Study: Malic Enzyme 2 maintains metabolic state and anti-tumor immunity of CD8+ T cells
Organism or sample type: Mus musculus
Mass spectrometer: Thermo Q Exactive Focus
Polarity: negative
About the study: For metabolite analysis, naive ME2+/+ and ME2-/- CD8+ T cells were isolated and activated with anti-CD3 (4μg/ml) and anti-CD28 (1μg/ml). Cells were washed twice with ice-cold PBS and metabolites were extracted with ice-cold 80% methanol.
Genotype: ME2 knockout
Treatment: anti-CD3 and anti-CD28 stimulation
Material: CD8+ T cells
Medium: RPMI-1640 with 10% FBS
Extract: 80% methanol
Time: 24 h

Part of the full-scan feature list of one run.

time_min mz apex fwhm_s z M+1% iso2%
7.62 513.997 3.2e5 173 - - -
7.62 585.999 1.8e5 31 - - -
7.62 749.669 1.8e5 14 - - -
7.62 696.335 1.6e5 18 - - -
7.62 926.346 1.5e5 23 - - -
7.63 500.323 6.0e5 161 - - -
7.63 785.670 4.5e5 50 - - -
7.63 305.977 3.8e5 203 - - -
7.63 465.986 3.0e5 141 - - -
7.63 408.655 2.8e5 39 - - -
7.63 501.309 1.9e5 79 - - -
7.63 694.988 1.6e5 9 - - -
7.63 555.323 1.5e5 10 - - -
7.65 330.482 1.1e6 206 - - -
7.65 502.320 1.4e5 15 - - -
7.65 698.316 1.4e5 8 - - -
7.66 197.973 2.0e6 210 - - -
7.66 890.013 3.8e5 101 - - -
7.66 467.465 1.4e5 202 - - -
7.68 437.487 4.0e5 161 - - -
7.68 487.495 3.0e5 161 - - -
7.68 875.340 2.6e5 8 - - -
7.68 640.999 2.6e5 42 - - -
7.68 518.656 2.6e5 28 - - -
7.68 541.497 1.9e5 68 - - -
7.68 786.004 1.7e5 25 - - -
7.69 381.488 4.3e5 174 - - -
7.69 500.989 4.0e5 88 - - -
7.69 731.003 2.7e5 11 - - -
7.69 466.466 2.2e5 19 - - -
7.69 332.959 2.0e5 77 - - -
7.69 863.012 1.5e5 26 - - -
7.69 599.974 1.5e5 204 - - -
7.71 883.536 6.2e5 8 1 51 -
7.72 514.995 2.8e5 164 - - -
7.72 695.653 1.4e5 29 - - -
7.74 126.905 7.0e5 5 - - -
7.74 885.552 6.9e5 7 1 48 17
7.74 358.463 2.2e5 99 - - -
7.74 357.464 2.0e5 131 - - -
7.74 518.977 1.5e5 7 - - -
7.74 279.922 1.5e5 16 - - -
7.74 697.650 1.4e5 14 - - -
7.77 857.520 7.4e5 5 1 47 16
7.77 578.303 2.6e5 4 - - -
7.77 384.964 1.5e5 71 - - -
7.78 491.970 2.2e5 192 - - -
7.78 598.975 1.3e5 101 - - -
7.80 106.041 6.9e5 5 - - -
7.82 464.315 4.2e5 6 1 27 -
7.82 514.308 1.8e5 5 - - -
7.85 584.350 4.1e5 5 - - -
7.86 436.284 7.9e5 5 - - -
7.86 582.334 4.0e5 5 - - -
7.86 500.279 1.9e5 6 - - -
7.86 498.646 1.5e5 11 - - -
7.86 158.910 1.4e5 6 - - -
7.88 568.363 5.3e5 5 - - -
7.88 578.303 3.3e5 4 - - -
7.88 580.319 2.9e5 4 - - -
7.88 616.293 2.4e5 4 - - -
7.88 279.081 1.6e5 7 - - -
7.88 528.311 1.3e5 7 - - -
7.89 506.326 1.4e6 5 1 29 -
7.89 580.363 1.0e6 5 1 25 -
7.89 544.319 4.6e5 5 - - -
7.89 494.326 2.7e5 5 - - -
7.89 566.348 1.7e5 4 - - -
7.91 542.339 3.3e5 5 - - -
7.91 544.355 2.7e5 4 - - -
7.91 504.311 1.7e5 5 - - -
7.91 360.460 1.5e5 134 - - -
7.92 540.332 8.2e5 5 1 27 -
7.92 478.295 6.5e5 5 1 28 -
7.92 528.287 5.0e5 5 - - -
7.92 588.262 3.8e5 5 - - -
7.92 590.258 2.9e5 5 - - -
7.92 466.295 2.2e5 5 - - -
7.92 178.051 1.9e5 23 - - -
7.92 552.331 1.4e5 5 - - -
7.94 516.324 8.3e5 4 - - -
7.94 466.331 6.2e5 5 - - -
7.94 137.987 3.9e5 28 - - -
7.94 516.287 3.3e5 4 - - -
7.94 518.321 2.5e5 4 - - -
7.94 540.368 2.2e5 4 - - -
7.94 696.318 1.4e5 43 - - -
7.95 452.279 1.8e6 5 1 19 -
7.95 502.272 3.8e5 5 - - -
7.97 438.300 3.4e5 5 - - -
7.98 198.935 2.8e5 198 - - -
7.98 285.127 1.5e5 13 - - -
8.00 448.308 3.3e5 8 - - -
8.00 492.968 2.1e5 81 - - -
8.03 331.961 2.0e5 156 - - -
8.04 568.269 1.8e5 5 - - -
8.07 522.285 2.4e5 5 - - -
8.09 524.301 4.6e5 5 1 23 -
8.09 106.041 4.1e5 11 - - -
8.09 659.998 1.6e5 12 - - -
8.09 457.237 1.5e5 7 - - -
8.10 306.938 1.5e5 138 - - -
8.14 619.290 6.3e5 6 1 29 -
8.14 308.935 1.4e5 52 - - -
8.15 200.932 3.6e5 276 - - -
8.15 464.469 2.0e5 116 - - -
8.17 599.321 6.1e5 5 1 29 -
8.17 108.902 5.9e5 218 - - -
8.17 202.929 1.9e5 60 - - -
8.18 787.322 1.5e5 8 - - -
8.20 137.036 1.8e5 17 - - -
8.20 158.911 1.6e5 41 - - -
8.23 106.041 1.3e6 5 - - -
8.23 330.962 2.1e5 106 - - -
8.27 75.009 7.5e5 55 - - -
8.27 110.899 3.6e5 209 - - -
8.27 166.018 2.5e5 9 - - -
8.27 128.035 1.5e5 28 - - -
8.29 96.922 9.1e5 137 - - -
8.29 148.864 5.2e5 25 - - -
8.29 192.959 4.2e5 26 - - -
8.29 194.956 1.4e5 32 - - -
8.30 144.870 1.8e6 23 - - -
8.30 126.905 1.4e5 6 - - -
8.32 146.867 1.7e6 24 - - -
8.32 112.923 3.4e5 52 - - -
8.32 170.911 1.9e5 21 - - -
8.33 127.001 9.8e5 6 - - -
8.33 106.041 7.4e5 3 - - -
8.33 157.908 4.9e5 3 - - -
8.33 128.892 4.4e5 12 1 13 105
8.33 204.826 3.2e5 6 - - -
8.33 168.914 2.6e5 21 - - -
8.33 202.829 2.1e5 5 - - -
8.33 132.886 1.6e5 10 - - -
8.33 206.823 1.5e5 5 - - -
8.35 155.911 1.1e6 4 - - -
8.35 114.936 9.6e5 5 - - -
8.35 119.947 7.4e5 3 - - -
8.35 156.913 5.5e5 50 - - -
8.35 262.784 5.5e5 4 - - -
8.35 178.943 5.4e5 9 - - -
8.35 115.040 4.9e5 23 - - -
8.35 134.895 4.1e5 5 - - -
8.35 264.781 3.7e5 4 - - -
8.35 210.843 3.7e5 5 - - -
8.35 150.887 3.5e5 6 - - -
8.35 452.097 3.3e5 7 1 22 -
8.35 143.108 3.2e5 67 1 14 -
8.35 152.884 3.1e5 6 - - -
8.35 260.787 3.0e5 4 - - -
8.35 208.846 2.9e5 5 - - -
8.35 284.775 2.4e5 4 - - -
8.35 303.025 2.3e5 6 - - -
8.35 212.840 2.1e5 5 - - -
8.35 114.921 2.0e5 46 - - -
8.35 224.068 1.9e5 5 - - -
8.35 157.087 1.9e5 24 - - -
8.35 199.049 1.9e5 9 - - -
8.35 154.899 1.8e5 8 - - -
8.35 180.940 1.7e5 9 - - -
8.35 200.024 1.7e5 24 - - -
8.35 158.909 1.6e5 9 - - -
8.35 266.778 1.5e5 4 - - -
8.35 252.037 1.5e5 10 - - -
8.35 108.979 1.4e5 8 - - -
8.37 141.017 1.5e6 62 - - -
8.37 268.801 8.0e5 5 - - -
8.37 270.798 5.9e5 5 - - -
8.37 266.804 4.9e5 5 - - -
8.37 102.957 4.3e5 17 - - -
8.37 226.997 3.7e5 10 1 9 40
8.37 171.889 3.7e5 5 - - -
8.37 112.052 3.5e5 6 - - -
8.37 164.928 3.3e5 8 - - -
8.37 226.000 2.9e5 6 - - -
8.37 96.970 2.8e5 8 - - -
8.37 123.902 2.8e5 94 - - -
8.37 136.892 2.3e5 5 - - -
8.37 173.886 2.2e5 5 - - -
8.37 126.904 2.0e5 6 - - -
8.37 272.795 1.8e5 4 - - -
8.37 258.056 1.7e5 6 - - -
8.37 167.837 1.7e5 5 - - -
8.37 326.760 1.6e5 4 - - -
8.37 128.901 1.5e5 6 - - -
8.37 282.778 1.5e5 4 - - -
8.37 213.186 1.4e5 83 - - -
8.37 286.772 1.3e5 5 - - -
8.38 146.966 1.6e6 4 - - -
8.38 121.944 5.2e5 4 - - -
8.38 103.040 4.0e5 17 - - -
8.40 119.947 1.7e6 12 - - -
8.40 187.010 3.6e5 7 - - -
8.44 146.961 4.9e5 7 - - -
8.46 76.970 1.4e5 44 - - -
8.47 126.905 3.0e5 4 - - -
8.49 157.037 8.8e5 18 1 8 -
8.49 119.017 5.3e5 21 1 6 -
8.50 146.966 1.7e6 7 - - -
